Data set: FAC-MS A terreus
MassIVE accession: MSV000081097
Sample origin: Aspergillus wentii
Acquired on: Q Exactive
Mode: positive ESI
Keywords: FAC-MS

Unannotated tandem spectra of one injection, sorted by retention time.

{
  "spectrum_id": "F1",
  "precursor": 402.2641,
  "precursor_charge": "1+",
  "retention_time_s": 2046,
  "mz_array": [402.264, 209.044, 118.086],
  "intensity_array": [500, 50, 999]
}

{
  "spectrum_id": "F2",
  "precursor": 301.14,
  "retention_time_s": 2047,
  "mz_array": [284.063, 283.205, 283.169, 283.059, 270.047, 269.044, 265.158, 242.166, 241.158, 241.122, 239.143, 227.142, 215.106, 95.086],
  "intensity_array": [173, 77, 187, 999, 85, 534, 81, 153, 155, 66, 47, 52, 117, 57]
}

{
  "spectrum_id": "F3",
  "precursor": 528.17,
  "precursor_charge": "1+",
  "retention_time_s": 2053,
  "mz_array": [331.080, 300.058, 299.054, 288.094, 287.091, 272.067],
  "intensity_array": [196, 48, 527, 124, 999, 192]
}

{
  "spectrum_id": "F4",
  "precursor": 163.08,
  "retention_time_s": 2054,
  "mz_array": [145.065, 123.040, 118.035, 107.070, 105.034, 100.025, 89.060, 84.960, 83.086, 82.014, 57.071],
  "intensity_array": [50, 137, 74, 44, 516, 999, 251, 51, 40, 663, 105]
}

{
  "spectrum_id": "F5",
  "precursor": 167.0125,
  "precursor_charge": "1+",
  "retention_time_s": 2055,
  "mz_array": [125.986, 120.981, 102.970, 84.960],
  "intensity_array": [139, 63, 285, 999]
}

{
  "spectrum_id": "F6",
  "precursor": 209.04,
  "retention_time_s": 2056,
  "mz_array": [209.044, 143.997, 125.986, 120.981, 102.970, 84.960],
  "intensity_array": [175, 107, 447, 63, 284, 999]
}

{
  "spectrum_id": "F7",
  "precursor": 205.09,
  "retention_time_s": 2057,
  "mz_array": [177.079, 163.027, 150.026, 149.023, 145.017, 119.002, 87.044, 57.071],
  "intensity_array": [42, 139, 52, 999, 119, 49, 49, 64]
}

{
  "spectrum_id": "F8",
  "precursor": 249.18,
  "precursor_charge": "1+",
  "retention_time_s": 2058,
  "mz_array": [242.166, 231.101, 191.059, 189.091, 184.969, 176.119, 162.099, 161.096, 160.124, 150.067, 118.078, 116.986, 98.976, 84.960],
  "intensity_array": [141, 83, 111, 69, 167, 84, 119, 999, 100, 117, 209, 65, 107, 70]
}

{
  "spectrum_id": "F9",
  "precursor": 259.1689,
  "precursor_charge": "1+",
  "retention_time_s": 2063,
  "mz_array": [259.169, 242.161, 241.158, 219.054, 199.111, 195.968, 191.059, 189.091, 177.957, 173.048, 172.952, 154.941, 147.033, 136.931],
  "intensity_array": [123, 105, 595, 965, 235, 95, 999, 156, 125, 396, 367, 424, 182, 111]
}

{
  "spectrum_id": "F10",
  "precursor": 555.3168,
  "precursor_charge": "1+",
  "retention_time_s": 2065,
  "mz_array": [279.170, 277.154, 250.163, 249.159, 199.180, 166.086, 136.075, 86.097, 69.070],
  "intensity_array": [102, 186, 95, 999, 115, 68, 529, 857, 59]
}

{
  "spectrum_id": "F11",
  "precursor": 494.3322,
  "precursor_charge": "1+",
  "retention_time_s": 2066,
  "mz_array": [494.331, 333.282, 332.278, 315.271, 314.268, 296.258, 85.029],
  "intensity_array": [128, 168, 999, 51, 366, 99, 42]
}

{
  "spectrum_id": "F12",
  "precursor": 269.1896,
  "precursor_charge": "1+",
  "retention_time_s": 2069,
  "mz_array": [269.189, 242.166, 241.158, 227.143, 215.143, 213.127, 200.115, 199.111, 185.096, 171.080, 157.065, 135.101, 98.976, 73.065],
  "intensity_array": [999, 22, 21, 84, 36, 126, 49, 396, 18, 49, 90, 18, 19, 18]
}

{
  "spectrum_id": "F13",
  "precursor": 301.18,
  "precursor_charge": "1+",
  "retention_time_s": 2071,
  "mz_array": [301.179, 284.172, 283.169, 283.060, 269.044, 265.158, 242.166, 242.125, 241.158, 241.122, 227.143, 227.106, 215.106, 199.112],
  "intensity_array": [343, 202, 999, 98, 200, 96, 929, 81, 217, 408, 232, 86, 417, 75]
}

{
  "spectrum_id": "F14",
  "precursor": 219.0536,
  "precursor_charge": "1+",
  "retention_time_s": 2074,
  "mz_array": [219.054, 209.069, 201.163, 191.059, 173.048, 172.952, 165.043, 154.941, 147.033, 136.931, 129.022, 103.007, 89.060, 56.966],
  "intensity_array": [212, 66, 66, 999, 410, 495, 82, 602, 504, 150, 108, 77, 69, 62]
}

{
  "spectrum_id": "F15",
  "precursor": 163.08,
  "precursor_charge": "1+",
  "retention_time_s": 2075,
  "mz_array": [123.040, 118.035, 105.034, 100.025, 89.060, 82.014, 57.071],
  "intensity_array": [121, 69, 410, 999, 202, 649, 80]
}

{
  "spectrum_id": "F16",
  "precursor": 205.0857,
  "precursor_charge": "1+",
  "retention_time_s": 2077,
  "mz_array": [163.940, 163.027, 150.026, 149.023, 145.017, 119.002, 87.044, 57.071],
  "intensity_array": [47, 137, 55, 999, 113, 57, 44, 76]
}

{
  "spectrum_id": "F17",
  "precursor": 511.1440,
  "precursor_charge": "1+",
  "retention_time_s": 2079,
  "mz_array": [331.080, 300.058, 299.054, 288.094, 287.091, 273.071, 272.067, 269.189, 247.143, 219.149, 120.081, 72.081],
  "intensity_array": [76, 58, 429, 101, 999, 41, 349, 101, 42, 154, 90, 82]
}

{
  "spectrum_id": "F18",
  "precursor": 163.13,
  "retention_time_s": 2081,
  "mz_array": [123.040, 118.035, 105.034, 100.025, 89.060, 83.086, 82.014, 57.071],
  "intensity_array": [125, 70, 458, 999, 233, 42, 658, 85]
}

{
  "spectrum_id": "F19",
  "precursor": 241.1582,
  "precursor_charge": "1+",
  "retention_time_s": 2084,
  "mz_array": [241.158, 201.159, 199.111, 197.082, 188.077, 185.096, 179.072, 172.083, 171.080],
  "intensity_array": [432, 115, 79, 64, 111, 70, 47, 101, 999]
}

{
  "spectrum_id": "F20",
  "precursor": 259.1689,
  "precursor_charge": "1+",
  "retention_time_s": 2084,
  "mz_array": [259.169, 241.158, 219.054, 199.111, 195.968, 191.059, 189.091, 188.077, 177.957, 173.048, 172.952, 154.941, 147.033, 136.931],
  "intensity_array": [88, 374, 952, 148, 93, 999, 106, 117, 140, 393, 383, 468, 196, 94]
}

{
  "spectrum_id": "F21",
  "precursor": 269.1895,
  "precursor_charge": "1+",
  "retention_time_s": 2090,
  "mz_array": [269.189, 241.158, 227.143, 215.143, 213.127, 200.115, 199.111, 185.096, 171.080, 157.065],
  "intensity_array": [999, 20, 82, 30, 128, 48, 390, 20, 45, 86]
}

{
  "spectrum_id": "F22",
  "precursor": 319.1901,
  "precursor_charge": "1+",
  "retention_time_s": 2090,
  "mz_array": [301.179, 287.054, 284.172, 283.169, 259.169, 255.138, 242.125, 241.158, 241.122, 227.106, 215.106, 203.106, 199.111, 189.091],
  "intensity_array": [151, 64, 180, 999, 172, 50, 70, 160, 450, 61, 253, 45, 61, 158]
}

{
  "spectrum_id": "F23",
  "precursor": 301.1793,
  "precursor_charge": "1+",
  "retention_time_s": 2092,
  "mz_array": [301.179, 284.172, 283.168, 269.044, 265.158, 254.130, 242.125, 241.158, 241.122, 227.106, 215.106, 203.106, 199.111, 171.080],
  "intensity_array": [181, 207, 999, 59, 59, 49, 72, 142, 443, 70, 341, 52, 54, 113]
}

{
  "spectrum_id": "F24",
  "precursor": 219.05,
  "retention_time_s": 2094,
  "mz_array": [209.069, 191.059, 190.962, 173.048, 172.952, 171.080, 165.043, 154.941, 147.033, 136.931, 129.022, 103.007, 98.976, 89.060],
  "intensity_array": [67, 999, 55, 388, 504, 54, 101, 593, 500, 150, 108, 81, 54, 82]
}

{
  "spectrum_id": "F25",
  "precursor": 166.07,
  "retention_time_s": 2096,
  "mz_array": [125.986, 120.981, 102.971, 84.960],
  "intensity_array": [128, 41, 199, 999]
}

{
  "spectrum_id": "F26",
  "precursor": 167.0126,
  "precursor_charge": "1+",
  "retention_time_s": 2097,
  "mz_array": [125.986, 120.981, 102.970, 84.960],
  "intensity_array": [122, 44, 223, 999]
}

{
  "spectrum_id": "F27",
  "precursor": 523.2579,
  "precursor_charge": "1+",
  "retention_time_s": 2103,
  "mz_array": [431.266, 360.193, 311.105, 261.125, 247.108, 233.131, 230.081, 219.115, 213.159, 185.165, 136.075, 86.097, 72.081, 56.050],
  "intensity_array": [126, 208, 565, 146, 279, 239, 999, 187, 298, 442, 564, 341, 141, 194]
}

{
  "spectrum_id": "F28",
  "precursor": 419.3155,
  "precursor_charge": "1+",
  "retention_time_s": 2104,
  "mz_array": [379.037, 269.190, 241.158, 219.054, 150.027, 149.023, 118.086, 108.045, 104.107, 85.102, 71.086, 57.071],
  "intensity_array": [52, 139, 60, 53, 57, 999, 44, 162, 59, 174, 359, 172]
}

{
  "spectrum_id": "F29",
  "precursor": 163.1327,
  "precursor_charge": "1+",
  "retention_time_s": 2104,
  "mz_array": [123.040, 118.035, 105.034, 100.025, 89.060, 82.014, 57.071],
  "intensity_array": [121, 72, 383, 999, 201, 662, 84]
}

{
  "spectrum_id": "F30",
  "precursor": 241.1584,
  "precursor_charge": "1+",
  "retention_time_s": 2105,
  "mz_array": [241.158, 201.159, 199.111, 188.077, 185.096, 172.083, 171.080],
  "intensity_array": [418, 113, 68, 50, 78, 110, 999]
}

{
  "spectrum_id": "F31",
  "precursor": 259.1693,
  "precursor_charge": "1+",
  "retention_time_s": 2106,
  "mz_array": [259.169, 241.158, 219.054, 209.069, 199.111, 195.968, 191.059, 189.091, 177.957, 173.048, 172.952, 154.941, 147.033, 136.931],
  "intensity_array": [100, 396, 999, 71, 158, 108, 987, 128, 134, 398, 388, 446, 187, 112]
}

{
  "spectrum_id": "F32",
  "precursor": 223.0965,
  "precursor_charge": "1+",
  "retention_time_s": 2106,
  "mz_array": [209.044, 177.054, 150.026, 149.023],
  "intensity_array": [108, 130, 66, 999]
}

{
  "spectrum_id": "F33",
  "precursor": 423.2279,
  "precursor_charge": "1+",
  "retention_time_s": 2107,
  "mz_array": [319.172, 302.183, 301.179, 287.200, 269.190, 257.190, 241.158, 88.040],
  "intensity_array": [99, 155, 999, 59, 116, 42, 44, 61]
}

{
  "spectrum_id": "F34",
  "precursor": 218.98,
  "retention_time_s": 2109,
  "mz_array": [209.069, 191.059, 190.963, 177.957, 173.048, 172.952, 165.043, 154.941, 147.033, 136.931, 131.001, 129.022, 103.007, 89.060],
  "intensity_array": [71, 999, 55, 59, 396, 519, 84, 605, 551, 148, 52, 94, 101, 77]
}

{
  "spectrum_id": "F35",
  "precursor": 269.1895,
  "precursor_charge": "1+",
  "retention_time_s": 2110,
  "mz_array": [269.189, 241.158, 227.143, 215.143, 213.127, 205.098, 200.115, 199.111, 196.093, 187.088, 171.080, 157.064, 98.976, 73.065],
  "intensity_array": [999, 26, 86, 32, 130, 70, 52, 399, 89, 28, 52, 88, 39, 25]
}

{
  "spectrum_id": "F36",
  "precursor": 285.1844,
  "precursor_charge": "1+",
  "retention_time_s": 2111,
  "mz_array": [285.184, 269.189, 267.174, 257.189, 243.174, 229.122, 225.127, 215.106, 209.132, 203.059, 199.112, 160.976, 98.985, 63.000],
  "intensity_array": [448, 999, 258, 206, 81, 74, 60, 142, 87, 152, 83, 78, 85, 63]
}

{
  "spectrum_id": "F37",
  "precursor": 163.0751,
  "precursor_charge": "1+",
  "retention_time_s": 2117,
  "mz_array": [163.075, 145.065, 123.040, 118.035, 107.070, 105.034, 100.025, 89.060, 84.960, 83.086, 82.014, 57.071],
  "intensity_array": [255, 43, 120, 63, 47, 462, 999, 223, 42, 43, 678, 91]
}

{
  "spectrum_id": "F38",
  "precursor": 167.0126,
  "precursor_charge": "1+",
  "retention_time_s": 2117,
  "mz_array": [125.986, 120.981, 102.970, 84.960],
  "intensity_array": [139, 61, 286, 999]
}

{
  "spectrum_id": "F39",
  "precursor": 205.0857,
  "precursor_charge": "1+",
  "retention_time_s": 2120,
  "mz_array": [163.027, 150.026, 149.023, 145.017, 119.002, 57.071],
  "intensity_array": [129, 61, 999, 117, 46, 72]
}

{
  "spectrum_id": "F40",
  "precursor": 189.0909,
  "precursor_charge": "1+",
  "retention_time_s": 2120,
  "mz_array": [189.090, 149.023, 147.931, 143.085, 121.966, 106.905, 103.956, 88.953],
  "intensity_array": [185, 999, 608, 41, 63, 621, 82, 49]
}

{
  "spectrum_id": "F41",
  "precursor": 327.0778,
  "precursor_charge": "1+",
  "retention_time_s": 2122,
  "mz_array": [327.077, 287.091, 268.177, 267.174, 251.046, 233.036, 229.101, 228.093, 225.127, 193.054, 191.059, 171.080, 153.070, 98.984],
  "intensity_array": [999, 22, 52, 448, 61, 170, 34, 25, 31, 20, 22, 24, 73, 256]
}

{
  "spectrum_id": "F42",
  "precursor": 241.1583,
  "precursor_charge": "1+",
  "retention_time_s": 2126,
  "mz_array": [241.158, 201.159, 199.111, 197.082, 197.028, 189.091, 188.077, 185.096, 172.083, 171.080, 162.043, 146.057, 116.986, 98.976],
  "intensity_array": [766, 49, 154, 73, 70, 99, 105, 86, 103, 999, 91, 59, 105, 135]
}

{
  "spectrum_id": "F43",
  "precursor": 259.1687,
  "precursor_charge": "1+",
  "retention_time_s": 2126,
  "mz_array": [259.169, 241.158, 219.054, 199.111, 195.968, 191.059, 190.094, 189.091, 177.957, 173.048, 172.952, 154.941, 147.033, 136.931],
  "intensity_array": [415, 247, 780, 98, 79, 827, 108, 999, 99, 305, 293, 344, 159, 99]
}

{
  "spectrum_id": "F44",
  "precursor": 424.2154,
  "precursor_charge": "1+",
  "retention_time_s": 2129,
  "mz_array": [320.175, 319.172, 302.183, 301.179, 287.200, 270.193, 269.189, 257.190, 243.174, 241.158, 229.158, 227.142, 215.143, 88.040],
  "intensity_array": [163, 949, 425, 999, 300, 149, 721, 404, 165, 161, 64, 84, 80, 549]
}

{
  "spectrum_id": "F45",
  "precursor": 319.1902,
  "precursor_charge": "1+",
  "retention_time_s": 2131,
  "mz_array": [260.172, 259.169, 249.112, 195.028, 190.094, 189.091],
  "intensity_array": [154, 999, 185, 52, 83, 824]
}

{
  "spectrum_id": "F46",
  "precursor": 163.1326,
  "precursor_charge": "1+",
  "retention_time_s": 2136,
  "mz_array": [145.064, 123.040, 118.035, 107.070, 105.034, 100.025, 89.060, 83.086, 82.014, 57.071],
  "intensity_array": [50, 106, 72, 41, 477, 999, 262, 43, 629, 102]
}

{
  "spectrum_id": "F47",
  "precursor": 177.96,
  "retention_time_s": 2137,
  "mz_array": [150.026, 149.023, 59.050],
  "intensity_array": [124, 999, 56]
}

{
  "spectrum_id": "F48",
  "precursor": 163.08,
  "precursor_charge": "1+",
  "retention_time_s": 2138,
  "mz_array": [123.040, 119.054, 118.035, 107.070, 105.034, 100.025, 89.060, 83.086, 82.014, 57.071],
  "intensity_array": [133, 44, 68, 41, 453, 999, 236, 41, 638, 89]
}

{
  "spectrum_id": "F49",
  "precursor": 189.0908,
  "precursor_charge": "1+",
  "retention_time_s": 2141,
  "mz_array": [189.091, 174.067, 161.096, 149.023, 147.931, 143.085, 121.966, 106.905, 103.956, 69.034],
  "intensity_array": [447, 82, 60, 999, 569, 91, 48, 594, 59, 43]
}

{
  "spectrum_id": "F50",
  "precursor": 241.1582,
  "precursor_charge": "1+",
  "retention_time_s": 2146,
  "mz_array": [241.158, 199.111, 197.082, 197.028, 195.029, 190.020, 189.091, 188.077, 181.015, 171.080, 162.043, 137.023, 116.986, 98.976],
  "intensity_array": [999, 257, 122, 156, 85, 90, 152, 135, 120, 741, 120, 101, 138, 189]
}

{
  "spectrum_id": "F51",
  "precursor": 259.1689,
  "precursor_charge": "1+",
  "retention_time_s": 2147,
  "mz_array": [259.169, 241.158, 219.054, 199.111, 195.968, 191.059, 190.094, 189.091, 177.957, 173.048, 172.952, 154.941, 147.033, 136.931],
  "intensity_array": [438, 326, 817, 119, 78, 826, 108, 999, 101, 310, 296, 351, 160, 100]
}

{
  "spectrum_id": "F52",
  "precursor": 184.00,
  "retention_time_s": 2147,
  "mz_array": [143.997, 125.986, 120.981, 119.960, 119.002, 113.964, 102.970, 100.991, 98.984, 95.086, 84.960, 83.050, 69.034, 60.958],
  "intensity_array": [131, 383, 67, 57, 92, 107, 258, 66, 144, 52, 999, 78, 269, 55]
}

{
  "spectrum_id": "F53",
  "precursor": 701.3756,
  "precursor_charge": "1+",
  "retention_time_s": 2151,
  "mz_array": [369.180, 359.196, 351.170, 341.185, 339.169, 323.175, 312.178, 311.175, 264.123, 233.165, 228.102, 212.128, 120.081, 86.097],
  "intensity_array": [204, 457, 203, 817, 283, 203, 127, 999, 269, 207, 129, 115, 142, 311]
}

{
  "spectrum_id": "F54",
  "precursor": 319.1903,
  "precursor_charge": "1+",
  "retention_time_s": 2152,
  "mz_array": [283.169, 260.172, 259.169, 249.112, 241.158, 195.028, 190.094, 189.091],
  "intensity_array": [41, 163, 999, 151, 45, 89, 86, 789]
}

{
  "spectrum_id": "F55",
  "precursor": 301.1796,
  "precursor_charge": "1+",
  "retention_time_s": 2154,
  "mz_array": [301.179, 284.172, 283.169, 283.059, 269.044, 265.158, 257.153, 253.158, 241.158, 241.122, 239.143, 215.106, 197.096, 171.080],
  "intensity_array": [713, 228, 999, 172, 482, 344, 214, 470, 370, 281, 518, 361, 348, 227]
}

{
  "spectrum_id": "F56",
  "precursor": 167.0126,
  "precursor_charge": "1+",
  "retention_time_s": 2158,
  "mz_array": [125.986, 120.981, 102.970, 84.960],
  "intensity_array": [125, 51, 253, 999]
}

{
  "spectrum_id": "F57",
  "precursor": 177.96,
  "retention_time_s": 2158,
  "mz_array": [150.026, 149.023, 59.050],
  "intensity_array": [116, 999, 54]
}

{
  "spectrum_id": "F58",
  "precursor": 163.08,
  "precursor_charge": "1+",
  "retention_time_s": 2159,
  "mz_array": [145.064, 123.040, 118.035, 105.034, 100.025, 89.060, 84.960, 83.086, 82.014, 57.071],
  "intensity_array": [46, 118, 70, 525, 999, 243, 45, 43, 647, 96]
}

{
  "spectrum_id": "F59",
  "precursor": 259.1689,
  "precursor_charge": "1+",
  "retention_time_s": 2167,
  "mz_array": [259.169, 242.161, 241.158, 219.054, 199.111, 195.968, 191.059, 189.091, 177.957, 173.048, 172.952, 154.941, 147.033, 136.931],
  "intensity_array": [159, 73, 449, 987, 168, 114, 999, 193, 160, 407, 400, 489, 172, 116]
}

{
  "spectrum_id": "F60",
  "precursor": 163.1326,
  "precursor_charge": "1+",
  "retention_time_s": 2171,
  "mz_array": [145.065, 123.040, 118.035, 107.070, 105.034, 100.025, 89.060, 83.086, 82.014, 57.071],
  "intensity_array": [69, 117, 70, 50, 627, 999, 293, 48, 632, 125]
}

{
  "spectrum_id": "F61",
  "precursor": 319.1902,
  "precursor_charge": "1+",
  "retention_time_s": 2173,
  "mz_array": [301.179, 283.169, 260.172, 259.169, 249.112, 241.158, 241.122, 203.106, 195.029, 190.094, 189.091, 116.071],
  "intensity_array": [92, 133, 162, 999, 184, 203, 43, 44, 48, 79, 765, 42]
}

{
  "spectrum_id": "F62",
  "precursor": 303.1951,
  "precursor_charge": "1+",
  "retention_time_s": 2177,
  "mz_array": [303.195, 285.184, 267.174, 243.174, 233.117, 229.038, 215.106, 211.027, 193.017, 175.075, 175.006, 173.096, 111.117, 69.070],
  "intensity_array": [467, 489, 110, 269, 202, 135, 254, 999, 874, 117, 110, 144, 408, 308]
}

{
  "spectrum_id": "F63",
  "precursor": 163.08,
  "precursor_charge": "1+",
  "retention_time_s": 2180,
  "mz_array": [123.040, 118.035, 105.034, 100.025, 89.060, 82.014, 57.071],
  "intensity_array": [133, 77, 434, 999, 200, 644, 85]
}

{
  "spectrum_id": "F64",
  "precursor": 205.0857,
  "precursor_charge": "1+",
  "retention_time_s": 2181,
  "mz_array": [163.027, 150.026, 149.023, 145.017, 119.002, 87.045, 86.061, 72.045, 57.071],
  "intensity_array": [110, 52, 999, 99, 42, 50, 115, 63, 67]
}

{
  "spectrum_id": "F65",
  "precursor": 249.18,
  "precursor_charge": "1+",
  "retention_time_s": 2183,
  "mz_array": [231.101, 205.080, 196.075, 191.059, 187.069, 184.969, 176.119, 162.099, 161.096, 160.124, 150.067, 118.078, 109.101, 98.976],
  "intensity_array": [88, 155, 262, 105, 87, 159, 89, 82, 999, 79, 119, 189, 86, 85]
}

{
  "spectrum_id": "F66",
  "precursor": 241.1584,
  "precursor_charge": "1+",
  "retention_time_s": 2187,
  "mz_array": [241.158, 201.102, 199.111, 198.090, 189.085, 185.096, 180.080, 174.080, 172.083, 172.057, 171.080, 163.051, 154.046],
  "intensity_array": [720, 47, 206, 228, 999, 52, 279, 45, 51, 40, 556, 308, 117]
}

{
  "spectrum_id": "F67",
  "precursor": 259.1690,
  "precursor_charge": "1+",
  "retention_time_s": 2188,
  "mz_array": [259.169, 241.158, 219.054, 209.069, 199.111, 195.968, 191.059, 189.091, 177.957, 173.048, 172.952, 154.941, 147.033, 136.931],
  "intensity_array": [137, 285, 939, 62, 110, 113, 999, 147, 149, 382, 390, 457, 187, 129]
}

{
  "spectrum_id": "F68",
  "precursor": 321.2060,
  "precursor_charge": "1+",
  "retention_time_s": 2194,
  "mz_array": [303.195, 286.188, 285.184, 273.184, 259.169, 243.138, 233.117, 231.138, 215.106, 203.106, 189.091, 187.075, 175.075, 173.059],
  "intensity_array": [138, 184, 999, 210, 122, 160, 476, 231, 590, 181, 135, 265, 316, 338]
}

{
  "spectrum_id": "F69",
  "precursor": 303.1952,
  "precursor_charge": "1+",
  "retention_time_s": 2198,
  "mz_array": [303.195, 286.188, 285.184, 273.184, 267.174, 243.174, 233.117, 231.138, 215.106, 205.122, 187.075, 175.075, 173.096, 111.117],
  "intensity_array": [999, 111, 610, 109, 155, 488, 253, 123, 324, 105, 112, 182, 201, 117]
}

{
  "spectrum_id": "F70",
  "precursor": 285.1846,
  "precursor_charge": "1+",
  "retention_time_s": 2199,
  "mz_array": [285.184, 267.174, 257.190, 257.153, 243.138, 229.122, 225.127, 215.106, 203.059, 187.075, 173.059, 160.976, 109.101, 98.985],
  "intensity_array": [999, 190, 235, 74, 187, 209, 93, 407, 132, 131, 277, 71, 78, 74]
}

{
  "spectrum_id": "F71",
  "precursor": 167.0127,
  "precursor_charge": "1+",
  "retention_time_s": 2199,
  "mz_array": [125.986, 120.981, 102.971, 84.960],
  "intensity_array": [131, 59, 270, 999]
}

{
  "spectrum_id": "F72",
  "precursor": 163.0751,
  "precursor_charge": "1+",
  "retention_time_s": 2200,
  "mz_array": [163.075, 123.040, 118.035, 107.071, 105.034, 100.025, 89.060, 82.014, 57.071],
  "intensity_array": [290, 139, 72, 50, 482, 999, 235, 648, 101]
}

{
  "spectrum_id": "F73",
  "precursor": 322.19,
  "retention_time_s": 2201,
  "mz_array": [303.195, 286.188, 285.184, 273.184, 259.169, 243.138, 233.117, 231.138, 216.110, 215.106, 203.106, 187.075, 175.075, 173.059],
  "intensity_array": [136, 407, 999, 234, 134, 175, 472, 253, 172, 639, 208, 258, 323, 384]
}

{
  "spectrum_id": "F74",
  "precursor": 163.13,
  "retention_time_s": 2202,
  "mz_array": [123.040, 118.035, 105.034, 100.025, 89.060, 82.014, 57.071],
  "intensity_array": [117, 70, 439, 999, 203, 658, 86]
}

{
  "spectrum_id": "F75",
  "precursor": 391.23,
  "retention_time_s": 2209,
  "mz_array": [283.151, 207.098, 178.091, 177.088, 150.026, 149.023, 71.086],
  "intensity_array": [45, 316, 55, 999, 54, 888, 53]
}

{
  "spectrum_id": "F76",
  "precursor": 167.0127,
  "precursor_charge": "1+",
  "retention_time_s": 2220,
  "mz_array": [125.986, 102.970, 84.960],
  "intensity_array": [106, 162, 999]
}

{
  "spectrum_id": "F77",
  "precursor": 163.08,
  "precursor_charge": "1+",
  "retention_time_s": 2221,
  "mz_array": [145.065, 123.040, 118.035, 105.034, 100.025, 89.060, 83.086, 82.014, 57.071],
  "intensity_array": [43, 156, 70, 484, 999, 240, 46, 670, 102]
}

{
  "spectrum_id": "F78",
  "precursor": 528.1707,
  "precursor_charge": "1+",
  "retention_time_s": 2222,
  "mz_array": [318.069, 317.065, 300.058, 299.054, 269.043, 231.065, 136.076],
  "intensity_array": [122, 999, 119, 885, 47, 353, 45]
}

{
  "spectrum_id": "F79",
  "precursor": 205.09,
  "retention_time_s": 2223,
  "mz_array": [163.028, 150.026, 149.023, 145.017, 119.002, 109.101, 87.044, 57.071],
  "intensity_array": [118, 71, 999, 90, 42, 101, 54, 77]
}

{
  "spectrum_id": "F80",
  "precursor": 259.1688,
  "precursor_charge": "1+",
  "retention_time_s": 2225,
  "mz_array": [259.169, 241.158, 219.053, 199.111, 196.020, 195.968, 191.059, 189.091, 177.957, 173.048, 172.952, 154.941, 147.033, 136.931],
  "intensity_array": [115, 220, 999, 83, 115, 82, 995, 148, 116, 400, 357, 414, 200, 113]
}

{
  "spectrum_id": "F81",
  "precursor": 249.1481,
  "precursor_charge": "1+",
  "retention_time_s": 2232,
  "mz_array": [203.106, 191.059, 188.096, 184.969, 179.090, 161.096, 150.067, 118.078, 110.105, 109.101, 97.992, 81.070, 67.055, 56.966],
  "intensity_array": [48, 56, 99, 75, 151, 502, 56, 89, 77, 999, 68, 74, 116, 83]
}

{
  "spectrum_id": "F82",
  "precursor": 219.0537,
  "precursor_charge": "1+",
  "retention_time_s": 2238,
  "mz_array": [219.054, 209.069, 191.059, 177.091, 173.048, 172.952, 165.043, 154.941, 147.033, 136.931, 129.022, 103.007, 89.060, 56.965],
  "intensity_array": [229, 75, 999, 201, 370, 483, 91, 591, 515, 171, 110, 86, 69, 57]
}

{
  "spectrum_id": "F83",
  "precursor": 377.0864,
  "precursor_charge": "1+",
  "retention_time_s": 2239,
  "mz_array": [363.070, 345.059, 332.083, 331.080, 318.068, 317.065, 313.033, 301.070, 274.078, 273.075, 259.060, 225.163, 177.088, 109.101],
  "intensity_array": [91, 84, 71, 493, 73, 471, 59, 95, 130, 999, 69, 66, 125, 93]
}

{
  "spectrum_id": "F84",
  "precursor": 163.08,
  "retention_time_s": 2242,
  "mz_array": [145.065, 123.040, 118.035, 107.070, 105.034, 100.025, 89.060, 82.014, 57.071],
  "intensity_array": [47, 127, 74, 48, 472, 999, 238, 701, 80]
}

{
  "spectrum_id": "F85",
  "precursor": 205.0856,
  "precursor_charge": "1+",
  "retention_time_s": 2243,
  "mz_array": [163.027, 150.026, 149.023, 145.017, 129.996, 121.028, 119.002, 87.045, 57.071],
  "intensity_array": [115, 64, 999, 79, 64, 108, 40, 52, 76]
}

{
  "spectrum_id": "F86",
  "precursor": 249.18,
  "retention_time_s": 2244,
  "mz_array": [231.101, 191.059, 184.969, 179.106, 162.099, 161.096, 160.124, 150.067, 118.078, 110.105, 109.101, 84.960, 81.070, 67.055],
  "intensity_array": [47, 68, 75, 52, 61, 571, 48, 66, 112, 77, 999, 49, 58, 141]
}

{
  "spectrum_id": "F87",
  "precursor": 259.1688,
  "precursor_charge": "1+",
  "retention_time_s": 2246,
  "mz_array": [259.169, 241.158, 219.054, 199.111, 195.968, 191.059, 189.091, 177.957, 173.048, 172.952, 172.943, 154.941, 147.033, 136.931],
  "intensity_array": [151, 310, 980, 133, 112, 999, 235, 121, 387, 368, 62, 474, 185, 123]
}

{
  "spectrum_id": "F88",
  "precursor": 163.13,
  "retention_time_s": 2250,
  "mz_array": [123.040, 118.035, 105.034, 100.025, 89.060, 82.014, 57.071],
  "intensity_array": [134, 77, 436, 999, 214, 648, 90]
}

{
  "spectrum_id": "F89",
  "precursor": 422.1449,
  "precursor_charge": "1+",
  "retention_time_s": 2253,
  "mz_array": [377.085, 363.070, 346.062, 345.059, 332.083, 331.080, 331.044, 318.068, 317.065, 313.033, 301.070, 285.039, 274.078, 273.075],
  "intensity_array": [43, 152, 46, 282, 96, 659, 62, 91, 670, 64, 227, 47, 117, 999]
}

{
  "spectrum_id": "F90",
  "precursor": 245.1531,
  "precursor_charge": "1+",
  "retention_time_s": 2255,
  "mz_array": [245.153, 228.146, 227.142, 212.119, 204.078, 199.148, 199.112, 198.104, 185.096, 173.096],
  "intensity_array": [82, 178, 999, 114, 40, 47, 40, 44, 90, 46]
}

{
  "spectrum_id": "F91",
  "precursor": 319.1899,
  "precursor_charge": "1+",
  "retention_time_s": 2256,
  "mz_array": [302.182, 301.179, 284.172, 283.169, 260.172, 259.169, 249.112, 242.161, 241.158, 241.122, 233.153, 215.106, 199.111, 189.091],
  "intensity_array": [108, 597, 93, 518, 88, 570, 99, 137, 999, 185, 137, 322, 129, 459]
}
